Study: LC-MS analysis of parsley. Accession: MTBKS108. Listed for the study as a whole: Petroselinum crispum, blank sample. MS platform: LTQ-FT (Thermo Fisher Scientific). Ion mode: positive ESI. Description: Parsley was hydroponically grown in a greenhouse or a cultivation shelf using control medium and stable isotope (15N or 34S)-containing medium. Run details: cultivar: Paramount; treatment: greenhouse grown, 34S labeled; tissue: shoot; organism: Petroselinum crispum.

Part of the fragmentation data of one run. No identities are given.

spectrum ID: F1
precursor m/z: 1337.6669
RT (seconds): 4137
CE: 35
607.5602 ; intensité 26
624.1801 ; intensité 28
625.6019 ; intensité 25
771.0863 ; intensité 83
773.0745 ; intensité 100
774.1941 ; intensité 38
939.3584 ; intensité 29
1008.9329 ; intensité 25
1036.1685 ; intensité 39
1036.8906 ; intensité 26
1037.9506 ; intensité 92
1038.9059 ; intensité 55
1056.7316 ; intensité 34
1081.6506 ; intensité 92
1083.3407 ; intensité 23
1128.2725 ; intensité 30
1130.2471 ; intensité 26
1131.0360 ; intensité 35
1132.7209 ; intensité 33
1169.0957 ; intensité 44
1216.8639 ; intensité 42
1222.8779 ; intensité 24
1243.7743 ; intensité 35
1266.3696 ; intensité 26
1267.8496 ; intensité 49
1268.6963 ; intensité 32
1269.5220 ; intensité 54
1297.9974 ; intensité 44
END

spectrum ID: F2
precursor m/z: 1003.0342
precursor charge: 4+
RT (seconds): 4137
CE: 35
364.5014 ; intensité 26
387.2188 ; intensité 17
391.1624 ; intensité 17
459.9677 ; intensité 22
498.5447 ; intensité 14
693.7255 ; intensité 14
749.4874 ; intensité 38
772.0627 ; intensité 19
779.3033 ; intensité 20
804.6376 ; intensité 14
839.9276 ; intensité 19
840.5529 ; intensité 16
855.8422 ; intensité 21
858.3328 ; intensité 18
922.5269 ; intensité 29
927.6902 ; intensité 20
958.0879 ; intensité 14
1041.0748 ; intensité 17
1079.7267 ; intensité 71
1081.5938 ; intensité 24
1166.0260 ; intensité 16
1166.9930 ; intensité 100
1169.6606 ; intensité 24
1186.9277 ; intensité 23
1215.8585 ; intensité 74
1221.1309 ; intensité 27
1268.7550 ; intensité 14
1327.3373 ; intensité 18
END

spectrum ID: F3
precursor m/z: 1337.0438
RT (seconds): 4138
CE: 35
570.4984 ; intensité 19
588.4313 ; intensité 22
624.0077 ; intensité 16
643.1227 ; intensité 20
717.4716 ; intensité 17
928.0981 ; intensité 65
1012.3467 ; intensité 23
1036.6039 ; intensité 28
1037.7831 ; intensité 61
1054.4867 ; intensité 57
1073.5861 ; intensité 55
1079.7654 ; intensité 19
1082.2830 ; intensité 26
1167.3182 ; intensité 73
1193.0327 ; intensité 27
1208.8202 ; intensité 38
1215.4719 ; intensité 34
1216.8848 ; intensité 76
1248.5999 ; intensité 41
1251.3718 ; intensité 20
1266.4203 ; intensité 100
1267.5065 ; intensité 65
1268.4030 ; intensité 29
1284.7661 ; intensité 55
1291.8431 ; intensité 17
1293.4155 ; intensité 61
1314.4091 ; intensité 39
1315.4349 ; intensité 17
END

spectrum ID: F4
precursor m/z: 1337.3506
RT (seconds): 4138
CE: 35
501.2992 ; intensité 24
510.9063 ; intensité 19
609.3051 ; intensité 24
626.0587 ; intensité 34
771.1671 ; intensité 35
773.1099 ; intensité 72
1008.4102 ; intensité 24
1020.3893 ; intensité 22
1035.7113 ; intensité 44
1036.7223 ; intensité 18
1038.4855 ; intensité 23
1039.5833 ; intensité 36
1054.5967 ; intensité 32
1055.3743 ; intensité 35
1073.8577 ; intensité 26
1095.1348 ; intensité 36
1123.3882 ; intensité 34
1128.6451 ; intensité 100
1167.3489 ; intensité 43
1169.3101 ; intensité 52
1187.4827 ; intensité 58
1216.8181 ; intensité 68
1232.6763 ; intensité 32
1248.5811 ; intensité 33
1266.1571 ; intensité 28
1267.2678 ; intensité 32
1290.0986 ; intensité 38
1298.2141 ; intensité 42
END

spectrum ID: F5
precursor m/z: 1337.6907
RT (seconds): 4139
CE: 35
606.3889 ; intensité 23
623.9805 ; intensité 19
625.9150 ; intensité 20
770.9174 ; intensité 59
772.0472 ; intensité 12
773.0910 ; intensité 55
1036.0452 ; intensité 40
1037.1692 ; intensité 50
1038.1467 ; intensité 100
1039.0980 ; intensité 35
1073.2810 ; intensité 19
1079.6841 ; intensité 52
1081.6096 ; intensité 49
1082.7429 ; intensité 16
1128.3593 ; intensité 34
1130.8418 ; intensité 15
1131.8020 ; intensité 17
1167.7185 ; intensité 14
1168.9332 ; intensité 55
1170.4158 ; intensité 16
1188.8096 ; intensité 37
1215.2812 ; intensité 32
1216.0714 ; intensité 20
1248.6758 ; intensité 15
1266.0825 ; intensité 34
1266.8767 ; intensité 33
1268.3030 ; intensité 56
1269.1997 ; intensité 20
END

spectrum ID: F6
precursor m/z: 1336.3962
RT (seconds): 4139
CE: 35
444.4371 ; intensité 24
509.6202 ; intensité 32
625.3374 ; intensité 26
664.5466 ; intensité 32
770.6720 ; intensité 40
771.8414 ; intensité 37
867.3621 ; intensité 79
896.6667 ; intensité 83
941.8088 ; intensité 20
1072.4474 ; intensité 68
1079.0796 ; intensité 38
1128.8647 ; intensité 100
1147.4457 ; intensité 23
1166.5349 ; intensité 27
1240.2278 ; intensité 26
1266.1504 ; intensité 60
1286.4244 ; intensité 18
END

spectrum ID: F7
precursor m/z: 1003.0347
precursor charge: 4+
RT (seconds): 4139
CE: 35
491.1684 ; intensité 13
608.3452 ; intensité 15
788.6754 ; intensité 17
822.4387 ; intensité 18
840.4653 ; intensité 100
844.8174 ; intensité 10
860.6732 ; intensité 9
871.0845 ; intensité 37
913.3671 ; intensité 38
914.4971 ; intensité 18
938.5978 ; intensité 14
942.8245 ; intensité 11
943.9240 ; intensité 14
984.9584 ; intensité 15
1079.3086 ; intensité 47
1081.0879 ; intensité 39
1081.7449 ; intensité 33
1128.5934 ; intensité 23
1130.9146 ; intensité 14
1166.9486 ; intensité 48
1187.2136 ; intensité 14
1215.6970 ; intensité 81
1266.4199 ; intensité 32
1268.1298 ; intensité 18
1336.6605 ; intensité 19
1370.1639 ; intensité 20
1405.6111 ; intensité 10
1795.9519 ; intensité 9
END

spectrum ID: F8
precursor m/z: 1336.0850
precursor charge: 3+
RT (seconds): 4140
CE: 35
626.2867 ; intensité 10
773.0446 ; intensité 18
1008.8025 ; intensité 8
1036.5054 ; intensité 8
1038.2662 ; intensité 11
1080.2963 ; intensité 9
1167.2142 ; intensité 9
1169.0352 ; intensité 11
1216.2557 ; intensité 22
1265.4016 ; intensité 12
1267.5616 ; intensité 12
1370.2416 ; intensité 12
1371.0160 ; intensité 18
1371.9185 ; intensité 25
1418.9598 ; intensité 9
1419.7908 ; intensité 32
1420.4802 ; intensité 39
1421.4789 ; intensité 9
1476.7216 ; intensité 100
1477.5868 ; intensité 33
1478.4418 ; intensité 9
1608.5762 ; intensité 15
1609.7448 ; intensité 37
1610.7186 ; intensité 8
1617.9930 ; intensité 51
1618.6561 ; intensité 66
1619.3678 ; intensité 28
1748.6046 ; intensité 10
END

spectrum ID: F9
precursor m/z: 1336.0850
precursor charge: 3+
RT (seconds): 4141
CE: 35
772.9643 ; intensité 8
1036.2770 ; intensité 8
1038.2178 ; intensité 9
1039.0586 ; intensité 6
1128.7614 ; intensité 8
1167.3203 ; intensité 4
1168.4005 ; intensité 4
1169.2802 ; intensité 7
1170.3545 ; intensité 4
1216.4663 ; intensité 5
1217.4028 ; intensité 4
1266.3434 ; intensité 5
1267.4044 ; intensité 4
1268.3552 ; intensité 7
1269.2848 ; intensité 4
1370.5847 ; intensité 17
1371.4490 ; intensité 37
1372.2968 ; intensité 10
1419.8143 ; intensité 4
1420.6271 ; intensité 37
1421.7015 ; intensité 15
1476.1407 ; intensité 9
1477.2897 ; intensité 100
1478.5406 ; intensité 12
1609.9657 ; intensité 4
1618.0942 ; intensité 19
1618.9875 ; intensité 77
1619.9744 ; intensité 22
END

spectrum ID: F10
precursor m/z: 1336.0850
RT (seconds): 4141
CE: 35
861.3766 ; intensité 95
881.4760 ; intensité 66
1085.4285 ; intensité 100
1132.8020 ; intensité 100
1217.2214 ; intensité 48
1226.2390 ; intensité 68
1315.4913 ; intensité 82
END

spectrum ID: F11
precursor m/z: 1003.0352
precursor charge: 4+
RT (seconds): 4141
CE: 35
478.7771 ; intensité 21
508.8737 ; intensité 28
519.2150 ; intensité 26
644.8063 ; intensité 19
669.5730 ; intensité 19
709.5225 ; intensité 18
711.5507 ; intensité 27
754.4071 ; intensité 18
765.2651 ; intensité 16
773.1862 ; intensité 24
822.2925 ; intensité 36
839.6215 ; intensité 56
840.3789 ; intensité 51
862.5291 ; intensité 19
865.2880 ; intensité 36
914.6985 ; intensité 100
921.7363 ; intensité 17
979.5513 ; intensité 26
1078.9237 ; intensité 50
1128.2308 ; intensité 26
1130.9564 ; intensité 31
1166.8928 ; intensité 43
1195.8801 ; intensité 18
1215.3131 ; intensité 17
1222.1050 ; intensité 49
1254.1410 ; intensité 29
1270.3528 ; intensité 33
1370.1710 ; intensité 26
END

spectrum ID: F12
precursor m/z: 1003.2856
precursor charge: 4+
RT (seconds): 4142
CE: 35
511.1964 ; intensité 12
625.0654 ; intensité 15
758.2482 ; intensité 13
780.2736 ; intensité 24
856.5382 ; intensité 17
914.1866 ; intensité 43
914.9927 ; intensité 21
923.0242 ; intensité 16
984.6154 ; intensité 14
1068.0078 ; intensité 18
1074.4470 ; intensité 17
1079.2281 ; intensité 100
1080.1333 ; intensité 11
1081.1853 ; intensité 94
1082.1339 ; intensité 11
1082.7588 ; intensité 13
1122.2473 ; intensité 11
1127.4800 ; intensité 24
1128.7880 ; intensité 24
1130.6255 ; intensité 29
1131.4198 ; intensité 38
1166.3636 ; intensité 75
1167.4185 ; intensité 28
1187.6306 ; intensité 26
1215.8599 ; intensité 62
1265.5243 ; intensité 13
1370.8275 ; intensité 49
1477.9465 ; intensité 12
END
